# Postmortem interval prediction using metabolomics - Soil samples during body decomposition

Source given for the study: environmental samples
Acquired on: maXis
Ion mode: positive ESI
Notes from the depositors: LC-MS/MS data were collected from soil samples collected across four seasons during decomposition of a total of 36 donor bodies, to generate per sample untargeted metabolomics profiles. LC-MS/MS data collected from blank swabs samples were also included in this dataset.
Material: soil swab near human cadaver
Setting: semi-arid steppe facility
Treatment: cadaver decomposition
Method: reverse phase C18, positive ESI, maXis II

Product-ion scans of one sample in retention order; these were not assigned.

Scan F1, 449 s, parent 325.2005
95.086 (18), 113.062 (14), 135.070 (13), 165.119 (15), 167.173 (12), 184.121 (20), 217.199 (15), 241.216 (12), 279.219 (27), 285.290 (11), 289.189 (13), 308.292 (14), 323.238 (12), 325.199 (100)

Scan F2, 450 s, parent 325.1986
95.082 (27), 107.090 (14), 109.101 (11), 135.120 (11), 169.096 (12), 225.122 (9), 246.173 (10), 271.167 (10), 279.230 (9), 280.230 (17), 282.113 (8), 295.238 (8), 323.194 (14), 325.195 (100)

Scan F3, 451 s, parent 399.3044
81.063 (14), 99.045 (10), 109.110 (7), 111.080 (12), 113.059 (10), 211.152 (11), 215.027 (8), 233.153 (8), 294.180 (8), 361.201 (7), 381.315 (12), 381.359 (8), 397.254 (9), 399.301 (100)

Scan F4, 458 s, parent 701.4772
265.034 (2), 267.112 (2), 275.176 (2), 291.042 (2), 336.217 (2), 377.256 (2), 387.292 (2), 447.211 (2), 684.454 (3), 699.205 (2), 699.410 (3), 699.446 (4), 699.480 (4), 701.480 (100)

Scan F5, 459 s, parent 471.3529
95.088 (55), 141.089 (48), 159.100 (48), 191.078 (48), 191.182 (55), 198.129 (57), 217.191 (67), 339.281 (74), 424.318 (49), 425.326 (53), 426.332 (48), 452.322 (48), 453.334 (76), 469.342 (100)

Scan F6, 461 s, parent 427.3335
109.100 (6), 142.088 (5), 178.162 (6), 181.990 (6), 207.173 (6), 213.128 (7), 217.192 (9), 235.201 (5), 383.335 (7), 407.353 (13), 409.168 (6), 411.365 (8), 425.340 (16), 427.331 (100)

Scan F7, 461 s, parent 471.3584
177.116 (20), 189.121 (18), 283.259 (18), 325.236 (23), 405.335 (21), 411.330 (29), 423.329 (24), 425.347 (19), 437.354 (34), 451.342 (38), 453.330 (55), 469.318 (37), 469.351 (20), 471.365 (100)

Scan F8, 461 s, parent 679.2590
321.165 (11), 337.107 (100), 338.105 (14), 360.168 (10), 365.135 (100), 366.134 (36), 366.162 (15), 367.139 (12), 399.306 (13), 676.439 (17), 677.339 (25), 677.386 (31), 677.455 (20), 677.486 (16)

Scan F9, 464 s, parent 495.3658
109.098 (25), 141.096 (17), 155.080 (19), 175.076 (21), 184.171 (23), 213.138 (40), 231.164 (19), 295.225 (45), 321.274 (29), 378.298 (19), 475.369 (17), 493.290 (54), 493.318 (61), 495.365 (100)

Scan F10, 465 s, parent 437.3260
95.088 (13), 121.108 (7), 145.107 (6), 173.143 (8), 186.139 (6), 197.133 (6), 215.134 (6), 261.232 (6), 263.249 (7), 377.286 (7), 435.249 (6), 435.287 (9), 435.350 (13), 437.327 (100)

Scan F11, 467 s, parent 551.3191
255.156 (3), 293.216 (2), 449.256 (3), 451.269 (3), 477.258 (5), 495.235 (3), 548.376 (7), 548.409 (2), 549.284 (5), 549.307 (8), 549.366 (22), 549.454 (3), 549.472 (3), 551.319 (100)

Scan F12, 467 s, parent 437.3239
109.103 (36), 139.114 (22), 166.123 (24), 173.137 (23), 291.180 (43), 297.247 (23), 309.202 (30), 311.255 (38), 324.284 (40), 417.343 (26), 419.332 (29), 435.273 (29), 435.325 (38), 437.320 (100)

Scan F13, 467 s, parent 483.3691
129.086 (5), 143.110 (4), 168.138 (4), 173.118 (9), 185.122 (4), 189.114 (12), 199.110 (4), 227.108 (4), 265.245 (6), 465.352 (5), 467.357 (4), 481.315 (7), 481.352 (16), 483.367 (100)

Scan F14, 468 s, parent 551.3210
74.972 (4), 93.064 (4), 211.062 (4), 211.095 (5), 269.218 (4), 270.196 (4), 293.210 (7), 321.286 (4), 477.228 (7), 495.254 (9), 548.381 (8), 549.305 (10), 549.382 (23), 551.314 (100)

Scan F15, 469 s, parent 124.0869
107.744 (5), 124.086 (100)

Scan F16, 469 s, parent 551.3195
125.099 (2), 167.092 (2), 221.189 (2), 267.123 (2), 281.151 (2), 295.247 (3), 337.265 (3), 449.256 (3), 477.227 (4), 548.407 (3), 549.269 (4), 549.337 (11), 549.376 (16), 551.319 (100)

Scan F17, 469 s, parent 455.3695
123.114 (33), 141.095 (21), 191.065 (20), 195.069 (21), 275.272 (28), 295.149 (22), 299.250 (21), 353.181 (22), 435.243 (24), 437.357 (25), 439.324 (31), 453.166 (24), 453.335 (47), 455.364 (100)

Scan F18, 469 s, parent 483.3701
119.083 (55), 125.100 (33), 168.111 (38), 173.117 (100), 200.872 (37), 227.116 (39), 247.241 (79), 297.274 (79), 311.207 (41), 438.786 (49), 464.382 (38), 465.345 (55), 466.366 (34), 481.348 (100)

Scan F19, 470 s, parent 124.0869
123.115 (5), 124.045 (32), 124.087 (100)

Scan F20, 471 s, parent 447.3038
79.931 (18), 157.105 (15), 166.075 (18), 179.103 (14), 237.208 (14), 239.234 (18), 257.222 (14), 303.220 (80), 389.164 (27), 445.232 (100), 445.283 (24), 445.311 (30), 445.362 (42), 447.306 (93)

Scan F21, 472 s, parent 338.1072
97.097 (100), 97.936 (17), 109.097 (44), 122.096 (41), 137.124 (45), 153.082 (44), 163.946 (22), 231.140 (34), 240.242 (38), 251.244 (50), 263.243 (48), 295.219 (53), 321.313 (29), 336.143 (61)

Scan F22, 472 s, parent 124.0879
97.047 (19), 97.100 (19), 124.085 (100)

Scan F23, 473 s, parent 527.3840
95.078 (39), 175.156 (48), 189.165 (39), 201.156 (42), 227.125 (100), 277.193 (46), 295.213 (45), 296.224 (47), 297.246 (46), 329.245 (46), 449.349 (47), 467.285 (52), 467.332 (75), 509.389 (69)

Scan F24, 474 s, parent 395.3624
81.064 (38), 95.081 (48), 105.070 (35), 125.058 (40), 127.151 (35), 147.097 (41), 157.103 (39), 160.116 (38), 185.139 (39), 199.152 (34), 227.179 (44), 263.178 (36), 393.299 (49), 393.349 (100)

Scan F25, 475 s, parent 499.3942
95.085 (23), 97.102 (32), 149.128 (26), 189.099 (20), 217.143 (60), 225.116 (30), 265.261 (25), 339.291 (100), 340.285 (25), 341.279 (21), 481.390 (96), 482.392 (34), 497.365 (60), 499.388 (24)

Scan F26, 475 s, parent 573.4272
97.105 (15), 143.080 (10), 252.147 (10), 292.189 (11), 295.222 (12), 297.250 (10), 337.075 (11), 337.113 (14), 365.131 (27), 366.136 (11), 399.339 (14), 570.429 (16), 571.462 (10), 573.428 (100)

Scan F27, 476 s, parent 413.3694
145.098 (36), 151.105 (25), 183.096 (23), 243.132 (27), 253.199 (24), 275.250 (25), 393.347 (24), 394.356 (28), 395.352 (33), 396.378 (24), 411.293 (27), 411.345 (35), 411.368 (41), 413.372 (100)

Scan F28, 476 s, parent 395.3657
97.064 (31), 123.116 (29), 130.074 (59), 130.115 (29), 132.107 (49), 141.088 (31), 157.098 (31), 158.101 (28), 171.114 (39), 255.212 (32), 287.274 (28), 393.268 (44), 393.349 (48), 395.363 (100)

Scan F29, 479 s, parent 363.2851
163.070 (3), 226.170 (4), 251.126 (6), 277.181 (3), 345.311 (2), 361.212 (4), 361.337 (5), 363.282 (100)

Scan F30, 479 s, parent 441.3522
97.099 (8), 99.054 (6), 135.118 (6), 143.105 (6), 185.134 (5), 203.145 (6), 249.130 (5), 305.243 (5), 383.334 (12), 421.356 (8), 425.340 (8), 426.352 (6), 439.344 (10), 441.352 (100)

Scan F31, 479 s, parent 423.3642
155.030 (18), 168.104 (36), 169.088 (34), 173.069 (19), 180.988 (32), 196.109 (17), 240.128 (20), 253.188 (19), 269.218 (17), 293.113 (36), 405.359 (20), 406.357 (27), 421.303 (33), 423.364 (100)

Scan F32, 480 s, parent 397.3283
97.068 (21), 141.075 (17), 145.104 (21), 160.141 (18), 173.120 (16), 177.147 (33), 189.163 (25), 241.159 (18), 243.186 (17), 287.209 (24), 309.258 (24), 337.252 (21), 381.340 (20), 395.353 (100)

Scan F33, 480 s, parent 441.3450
106.075 (50), 119.066 (41), 133.103 (64), 169.100 (44), 187.024 (42), 233.179 (46), 239.172 (54), 291.195 (42), 293.803 (51), 383.328 (60), 425.238 (58), 425.331 (91), 426.341 (52), 439.352 (100)

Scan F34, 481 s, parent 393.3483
97.103 (11), 109.098 (15), 145.102 (22), 160.124 (15), 181.096 (11), 183.098 (11), 185.138 (18), 187.149 (13), 199.159 (12), 203.185 (11), 213.159 (19), 255.207 (12), 256.215 (14), 393.347 (100)

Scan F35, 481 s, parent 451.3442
123.116 (26), 175.144 (19), 189.160 (31), 201.124 (21), 209.121 (24), 241.139 (19), 268.245 (21), 279.227 (20), 391.341 (49), 433.369 (26), 449.295 (43), 449.331 (41), 449.374 (21), 451.340 (100)

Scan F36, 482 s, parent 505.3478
123.119 (64), 149.137 (79), 166.069 (74), 172.088 (100), 195.050 (76), 205.131 (62), 224.145 (59), 243.190 (62), 279.053 (64), 290.165 (63), 318.198 (82), 323.296 (61), 461.310 (79), 463.333 (97)

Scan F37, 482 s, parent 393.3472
83.087 (23), 105.073 (35), 139.141 (23), 145.102 (26), 157.095 (44), 159.115 (27), 207.212 (28), 241.194 (25), 253.182 (25), 255.216 (45), 281.228 (29), 295.236 (24), 309.262 (35), 393.347 (100)

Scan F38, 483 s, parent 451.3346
95.090 (50), 168.102 (100), 169.080 (58), 177.165 (48), 183.123 (46), 191.184 (43), 193.084 (41), 201.161 (51), 239.123 (39), 300.265 (50), 303.262 (43), 449.303 (56), 449.347 (53), 451.334 (78)

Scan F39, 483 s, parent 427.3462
109.065 (21), 113.044 (25), 125.093 (24), 181.104 (29), 193.123 (21), 222.194 (21), 269.229 (29), 295.246 (28), 351.298 (24), 409.342 (56), 410.343 (31), 411.315 (32), 425.267 (21), 425.345 (100)

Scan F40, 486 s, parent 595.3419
133.102 (60), 211.116 (50), 225.156 (71), 239.160 (55), 255.161 (53), 295.244 (48), 296.221 (68), 297.235 (84), 409.361 (50), 438.339 (68), 575.404 (50), 579.457 (55), 592.427 (59), 593.465 (100)

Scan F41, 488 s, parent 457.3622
159.110 (74), 181.117 (44), 191.172 (62), 201.140 (44), 231.135 (41), 290.216 (43), 293.213 (46), 295.257 (100), 298.267 (43), 298.290 (51), 309.277 (44), 437.315 (40), 439.373 (57), 455.353 (53)

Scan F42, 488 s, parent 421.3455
134.977 (12), 137.135 (13), 163.145 (11), 180.994 (20), 188.138 (15), 199.010 (15), 215.168 (12), 231.169 (11), 241.197 (11), 243.211 (19), 303.226 (11), 349.175 (14), 419.354 (15), 421.346 (100)

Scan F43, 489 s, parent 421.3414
165.167 (9), 174.102 (9), 177.154 (9), 180.994 (14), 197.123 (13), 199.013 (9), 203.186 (13), 242.209 (17), 243.211 (15), 284.201 (11), 295.232 (10), 325.267 (11), 419.288 (17), 421.342 (100)

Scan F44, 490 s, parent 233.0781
233.067 (100), 233.184 (6), 233.491 (5)

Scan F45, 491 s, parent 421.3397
145.105 (50), 172.119 (63), 173.135 (65), 175.148 (100), 180.986 (80), 181.991 (66), 201.179 (70), 213.153 (64), 215.179 (56), 293.114 (77), 309.258 (89), 311.129 (52), 367.185 (56), 419.282 (53)

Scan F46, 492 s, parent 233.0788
233.038 (31), 233.078 (100), 233.210 (4), 233.332 (7), 233.569 (6)

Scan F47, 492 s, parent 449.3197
177.122 (5), 239.185 (7), 255.180 (6), 291.278 (6), 307.186 (4), 346.226 (6), 401.340 (6), 411.245 (4), 415.357 (7), 416.319 (4), 429.376 (8), 447.259 (5), 447.331 (11), 449.323 (100)

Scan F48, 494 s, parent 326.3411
138.138 (2), 163.026 (2), 171.126 (2), 189.155 (2), 195.095 (3), 217.158 (2), 256.256 (5), 257.231 (2), 257.269 (3), 270.281 (2), 275.261 (2), 281.005 (2), 284.292 (2), 326.340 (100)

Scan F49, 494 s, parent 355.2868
109.099 (18), 113.082 (16), 171.163 (19), 229.142 (18), 253.167 (14), 263.244 (27), 299.235 (18), 313.269 (15), 331.265 (18), 333.320 (14), 353.193 (16), 353.348 (15), 353.385 (18), 355.283 (100)

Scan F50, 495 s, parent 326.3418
143.107 (4), 144.093 (4), 168.093 (5), 187.139 (6), 256.200 (9), 256.260 (7), 257.242 (4), 265.176 (7), 268.173 (6), 270.271 (5), 309.123 (5), 322.178 (3), 324.355 (2), 326.341 (100)

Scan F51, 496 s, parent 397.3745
98.974 (59), 111.116 (48), 123.116 (43), 133.098 (68), 149.131 (52), 171.109 (47), 175.149 (52), 179.171 (44), 202.161 (42), 283.252 (51), 378.335 (43), 395.307 (46), 395.336 (100), 395.372 (98)

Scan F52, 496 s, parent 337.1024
75.977 (3), 125.060 (2), 130.081 (4), 142.116 (2), 169.182 (3), 183.198 (2), 203.089 (1), 227.183 (2), 295.026 (2), 335.233 (3), 337.102 (100)

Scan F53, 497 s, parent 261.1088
172.116 (11), 261.112 (100)

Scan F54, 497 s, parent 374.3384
178.152 (8), 217.906 (6), 356.299 (9), 359.319 (9), 374.336 (100)

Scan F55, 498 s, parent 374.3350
149.052 (11), 200.140 (12), 231.198 (8), 333.279 (6), 348.294 (10), 372.274 (7), 372.335 (12), 374.331 (100)

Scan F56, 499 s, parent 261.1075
159.956 (100)

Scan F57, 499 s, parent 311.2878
95.083 (30), 123.087 (33), 123.988 (27), 125.138 (33), 186.189 (28), 191.169 (39), 196.219 (33), 209.193 (26), 238.231 (27), 268.236 (30), 277.140 (33), 291.196 (28), 293.203 (37), 293.276 (100)

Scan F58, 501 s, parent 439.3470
149.099 (33), 205.150 (37), 232.148 (29), 233.148 (34), 236.166 (34), 271.217 (33), 288.193 (41), 309.265 (33), 351.309 (30), 420.335 (29), 421.354 (100), 423.369 (41), 437.317 (54), 437.344 (68)

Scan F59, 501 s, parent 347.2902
164.079 (21), 165.086 (15), 233.780 (12), 235.216 (13), 344.374 (6), 345.310 (21), 347.293 (100)

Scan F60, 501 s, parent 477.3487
83.096 (72), 109.099 (100), 155.065 (70), 192.146 (69), 210.101 (73), 217.091 (97), 219.139 (66), 279.227 (74), 289.108 (69), 462.338 (82), 474.198 (68), 474.363 (70), 475.333 (76), 475.369 (85)

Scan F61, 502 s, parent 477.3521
150.132 (13), 153.048 (15), 155.074 (14), 193.072 (12), 194.087 (11), 233.215 (13), 245.064 (16), 249.040 (14), 250.189 (15), 419.261 (11), 457.386 (12), 475.328 (13), 475.372 (17), 477.350 (100)

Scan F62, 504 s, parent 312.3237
97.084 (12), 102.088 (11), 113.017 (10), 143.110 (10), 149.057 (8), 157.089 (7), 194.158 (8), 213.105 (8), 275.138 (5), 295.193 (8), 312.320 (100)

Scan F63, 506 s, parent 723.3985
421.152 (3), 499.130 (5), 499.165 (3), 555.181 (5), 556.213 (3), 611.208 (5), 611.260 (4), 611.295 (4), 612.263 (4), 667.331 (8), 668.342 (8), 721.411 (13), 721.489 (3), 723.392 (100)

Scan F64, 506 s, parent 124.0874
124.082 (100), 124.398 (5)

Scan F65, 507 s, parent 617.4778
97.091 (5), 179.139 (5), 319.227 (18), 335.195 (10), 335.227 (6), 337.294 (6), 365.367 (5), 505.426 (10), 517.308 (5), 615.290 (6), 615.377 (9), 615.442 (22), 615.471 (17), 617.479 (100)

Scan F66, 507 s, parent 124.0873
124.030 (3), 124.053 (13), 124.086 (100)

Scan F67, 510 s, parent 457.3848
97.103 (8), 201.111 (13), 201.146 (100), 202.157 (12), 239.233 (10), 297.278 (87), 298.282 (24), 299.277 (6), 315.291 (8), 439.369 (12), 455.352 (5)

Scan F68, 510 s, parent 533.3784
171.096 (4), 177.113 (5), 191.111 (5), 201.101 (3), 249.112 (5), 253.187 (4), 277.198 (4), 278.166 (5), 281.292 (4), 319.135 (4), 367.165 (4), 531.385 (10), 531.422 (7), 533.373 (100)

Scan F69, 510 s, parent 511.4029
124.088 (29), 125.097 (24), 167.097 (48), 191.103 (31), 209.118 (33), 223.134 (24), 229.144 (100), 230.146 (33), 240.188 (23), 323.294 (55), 324.218 (25), 324.296 (35), 417.325 (25), 493.364 (39)

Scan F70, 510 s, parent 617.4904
179.110 (14), 189.087 (13), 319.225 (37), 320.226 (14), 335.224 (51), 337.269 (13), 381.299 (12), 393.353 (12), 399.326 (15), 427.356 (15), 600.491 (14), 614.443 (21), 615.426 (73), 615.465 (100)

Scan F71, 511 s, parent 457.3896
93.069 (9), 187.137 (9), 201.116 (8), 201.149 (100), 202.154 (27), 255.195 (6), 289.252 (8), 297.278 (100), 298.281 (42), 299.281 (7), 315.287 (13), 321.290 (7), 439.360 (14), 454.161 (9)

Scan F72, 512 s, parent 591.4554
193.145 (6), 209.059 (7), 209.107 (7), 279.191 (8), 279.230 (11), 293.212 (21), 297.246 (30), 335.175 (10), 335.224 (10), 361.240 (7), 588.354 (8), 589.334 (11), 589.422 (61), 591.457 (100)

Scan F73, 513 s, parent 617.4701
93.070 (13), 95.085 (15), 109.103 (14), 135.122 (13), 235.130 (23), 319.226 (26), 320.233 (14), 321.212 (14), 321.241 (14), 427.360 (24), 428.302 (15), 614.450 (15), 615.388 (13), 615.464 (100)

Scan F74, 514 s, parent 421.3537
161.131 (31), 175.147 (16), 180.989 (20), 193.158 (14), 203.132 (15), 205.193 (17), 217.155 (50), 218.167 (16), 234.163 (13), 243.158 (14), 293.221 (15), 349.156 (15), 367.186 (20), 421.349 (100)

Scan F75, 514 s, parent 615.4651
89.062 (8), 151.083 (11), 194.145 (8), 214.143 (8), 313.268 (8), 319.216 (16), 321.239 (10), 325.274 (8), 335.216 (27), 395.344 (8), 423.336 (8), 430.370 (9), 613.460 (20), 615.457 (100)

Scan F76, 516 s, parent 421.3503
95.092 (22), 97.102 (13), 108.051 (15), 160.125 (13), 163.144 (20), 165.132 (22), 173.126 (11), 175.143 (17), 180.978 (20), 181.004 (13), 203.122 (12), 217.153 (17), 237.057 (15), 421.352 (100)

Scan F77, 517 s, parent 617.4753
133.102 (6), 235.140 (7), 319.222 (9), 335.215 (20), 335.252 (6), 361.270 (7), 411.349 (6), 431.291 (7), 444.304 (8), 475.395 (7), 614.477 (9), 615.377 (6), 615.465 (69), 617.470 (100)

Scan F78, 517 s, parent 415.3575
98.102 (15), 159.114 (20), 169.105 (18), 177.122 (16), 240.139 (15), 297.242 (19), 316.376 (17), 379.388 (17), 395.255 (16), 395.346 (20), 398.302 (20), 398.355 (19), 413.378 (21), 415.363 (100)

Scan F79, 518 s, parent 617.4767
177.118 (5), 189.136 (5), 195.099 (10), 227.129 (4), 307.192 (5), 317.218 (9), 319.218 (5), 331.149 (5), 335.218 (16), 407.264 (5), 413.332 (5), 615.340 (7), 615.457 (43), 617.474 (100)

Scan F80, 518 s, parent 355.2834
109.109 (92), 187.122 (44), 195.142 (46), 243.180 (31), 259.138 (57), 278.875 (18), 280.019 (23), 280.327 (21), 312.295 (43), 339.336 (31), 352.891 (24), 353.126 (43), 353.263 (100), 353.372 (74)

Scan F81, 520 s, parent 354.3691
124.093 (1), 133.086 (2), 187.146 (1), 212.159 (2), 263.230 (1), 267.217 (1), 284.133 (1), 284.289 (10), 285.297 (5), 312.315 (1), 319.183 (1), 337.364 (1), 352.349 (1), 354.370 (100)

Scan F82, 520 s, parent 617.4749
169.095 (4), 177.158 (4), 261.222 (5), 271.190 (4), 317.201 (5), 321.239 (7), 335.174 (4), 335.217 (11), 335.267 (4), 336.219 (6), 614.486 (8), 614.630 (4), 615.461 (26), 617.474 (100)

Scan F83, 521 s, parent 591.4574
211.134 (6), 277.218 (5), 281.235 (7), 293.251 (5), 295.235 (5), 296.233 (5), 297.271 (5), 299.256 (5), 317.201 (7), 335.225 (8), 337.265 (5), 589.432 (14), 589.476 (7), 591.459 (100)

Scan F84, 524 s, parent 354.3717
98.106 (5), 129.094 (5), 223.053 (8), 245.218 (6), 250.167 (6), 255.217 (5), 284.293 (10), 285.258 (5), 294.182 (4), 304.838 (4), 335.168 (8), 335.214 (4), 352.352 (8), 354.372 (100)

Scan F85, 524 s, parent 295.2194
109.067 (19), 135.125 (23), 161.133 (20), 163.109 (18), 163.151 (17), 165.121 (19), 179.143 (19), 193.155 (32), 209.116 (17), 250.231 (27), 261.226 (18), 277.218 (100), 278.208 (30), 293.182 (18)

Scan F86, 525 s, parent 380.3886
95.075 (12), 97.094 (11), 98.982 (11), 156.134 (11), 170.156 (13), 171.108 (12), 198.184 (9), 201.166 (12), 212.208 (13), 215.117 (15), 267.278 (11), 325.197 (12), 378.321 (19), 380.389 (100)

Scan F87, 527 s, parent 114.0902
114.019 (11), 114.068 (20), 114.093 (100)

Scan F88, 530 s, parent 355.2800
113.060 (19), 131.089 (27), 225.265 (10), 229.096 (14), 230.138 (28), 230.191 (27), 235.118 (29), 279.212 (40), 287.238 (30), 294.209 (32), 327.204 (32), 353.271 (100), 353.315 (19), 353.359 (18)

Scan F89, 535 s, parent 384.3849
97.063 (45), 97.104 (100), 110.915 (60), 111.119 (55), 121.094 (60), 141.160 (34), 167.184 (67), 177.165 (66), 251.222 (54), 310.256 (43), 325.309 (49), 340.367 (39), 366.371 (49), 382.318 (38)

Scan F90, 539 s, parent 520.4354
167.115 (7), 168.101 (20), 169.087 (8), 189.113 (7), 209.101 (5), 211.180 (5), 238.182 (100), 239.183 (9), 240.201 (8), 256.188 (10), 265.221 (5), 277.211 (7), 502.429 (9), 503.430 (9)

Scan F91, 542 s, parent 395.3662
77.092 (50), 97.103 (98), 133.105 (50), 145.106 (54), 153.073 (54), 157.105 (56), 159.115 (100), 185.115 (45), 197.095 (50), 199.122 (47), 211.139 (46), 255.196 (46), 393.349 (48), 393.416 (78)
